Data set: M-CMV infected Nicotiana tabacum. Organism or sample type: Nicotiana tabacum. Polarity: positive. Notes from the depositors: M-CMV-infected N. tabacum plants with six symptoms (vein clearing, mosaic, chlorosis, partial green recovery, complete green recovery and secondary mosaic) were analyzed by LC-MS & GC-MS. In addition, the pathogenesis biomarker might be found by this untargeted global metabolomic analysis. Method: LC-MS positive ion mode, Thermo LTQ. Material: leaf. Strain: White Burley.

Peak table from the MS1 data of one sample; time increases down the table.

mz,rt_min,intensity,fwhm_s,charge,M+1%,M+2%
318.0,4.31,1.9e5,2,1,20,-
246.3,4.32,6.1e5,2,1,14,3
290.4,4.34,3.9e5,2,1,20,4
359.2,4.34,1.5e5,2,1,30,-
357.3,4.36,1.1e5,2,1,27,-
352.1,4.36,9.5e4,2,1,19,11
334.4,4.36,7.3e4,2,1,26,7
372.1,4.37,1.7e5,2,1,18,-
95.8,4.41,5.7e5,2,-,-,-
807.4,4.45,1.5e6,2,1,45,13
829.5,4.45,4.5e5,2,1,46,12
95.5,4.47,2.6e5,4,-,-,-
226.0,4.47,7.9e4,2,-,-,-
954.5,4.48,1.1e5,2,1,67,-
95.9,4.50,8.2e5,2,-,-,-
304.1,4.50,1.1e5,17,-,-,-
598.3,4.50,8.7e4,2,1,34,14
291.2,4.51,1.1e5,2,1,24,17
347.2,4.51,9.4e4,2,-,-,-
523.4,4.53,6.9e4,3,-,-,-
95.5,4.54,2.7e5,6,-,-,-
403.3,4.54,1.4e5,2,1,24,7
374.1,4.55,1.3e5,2,1,29,-
470.3,4.57,2.2e6,2,1,25,6
475.4,4.57,6.7e5,2,1,26,8
453.3,4.57,8.0e4,2,1,25,14
394.2,4.58,6.8e5,2,1,24,5
399.3,4.58,2.5e5,2,1,26,5
805.4,4.61,1.1e5,2,1,51,13
433.5,4.61,5.6e5,2,-,-,-
227.1,4.62,2.3e6,2,1,16,2
209.2,4.62,1.1e6,2,-,-,-
210.2,4.62,3.4e5,2,1,15,-
434.9,4.62,3.0e5,2,1,24,-
432.6,4.62,2.2e5,2,-,-,-
232.2,4.62,1.2e5,2,-,-,-
439.0,4.62,1.1e5,2,-,-,-
226.0,4.63,7.9e6,2,-,-,-
231.1,4.63,4.0e5,2,-,-,-
208.2,4.63,3.6e5,2,-,-,-
490.2,4.64,7.4e5,2,1,25,7
495.3,4.65,1.6e5,2,1,26,8
390.1,4.65,8.9e4,2,-,-,-
389.1,4.65,7.7e4,2,-,-,-
96.1,4.65,7.9e5,5,-,-,-
255.7,4.65,1.0e5,3,-,-,-
502.1,4.66,2.2e5,2,1,28,-
256.1,4.66,1.1e5,3,1,27,-
507.5,4.66,8.2e4,2,1,36,-
332.1,4.67,2.4e5,2,1,30,7
315.2,4.67,8.3e4,2,-,-,-
331.0,4.68,4.8e5,2,-,-,-
314.2,4.68,1.6e5,2,-,-,-
336.3,4.68,1.1e5,2,-,-,-
268.3,4.68,9.1e4,2,-,-,-
426.2,4.68,6.9e4,2,1,25,-
330.4,4.68,8.9e4,3,-,-,-
466.1,4.69,7.8e4,2,1,31,12
235.1,4.71,9.1e4,2,-,-,-
95.7,4.72,4.5e5,2,-,-,-
223.1,4.73,7.5e4,2,-,-,-
502.2,4.75,3.0e5,2,1,27,6
507.5,4.75,1.9e5,2,1,40,10
215.9,4.77,6.3e5,2,1,13,-
805.4,4.77,4.5e5,2,1,45,16
199.0,4.77,2.7e5,2,-,-,-
827.5,4.77,1.5e5,2,1,46,16
221.2,4.77,1.4e5,2,1,17,-
288.4,4.80,8.5e4,5,-,-,-
422.3,4.80,7.1e4,2,1,22,-
274.4,4.80,1.7e6,2,1,19,3
318.4,4.81,6.9e5,2,1,21,3
95.7,4.81,5.7e5,8,-,-,-
362.5,4.82,1.4e5,2,1,22,-
679.0,4.82,5.3e5,1,-,-,-
675.0,4.82,1.1e5,1,1,20,-
213.1,4.82,1.0e5,2,-,-,-
346.2,4.83,3.6e6,2,1,20,3
351.4,4.83,9.7e5,2,1,20,4
158.1,4.83,2.6e5,3,-,-,-
311.2,4.83,1.0e5,2,1,22,-
310.2,4.83,9.2e4,2,-,-,-
214.3,4.83,7.6e4,2,1,24,-
678.2,4.83,7.3e4,2,-,-,-
158.2,4.84,2.1e5,4,-,-,-
240.2,4.85,1.1e5,2,1,19,-
244.2,4.85,3.4e5,2,-,-,-
230.3,4.85,2.5e5,2,1,18,-
266.3,4.85,1.3e5,2,1,29,15
245.2,4.85,1.0e5,2,1,19,-
288.3,4.87,3.8e5,2,1,21,13
186.2,4.88,2.2e5,2,1,19,-
228.2,4.89,3.0e5,2,1,20,-
282.3,4.89,1.9e5,2,1,16,5
244.4,4.91,1.2e5,2,-,-,-
287.1,4.92,1.0e5,3,-,-,-
345.4,4.92,7.6e4,2,-,-,-
288.4,4.93,6.9e5,2,1,17,-
304.2,4.93,1.1e5,32,-,-,-
393.4,4.94,2.3e5,2,1,24,10
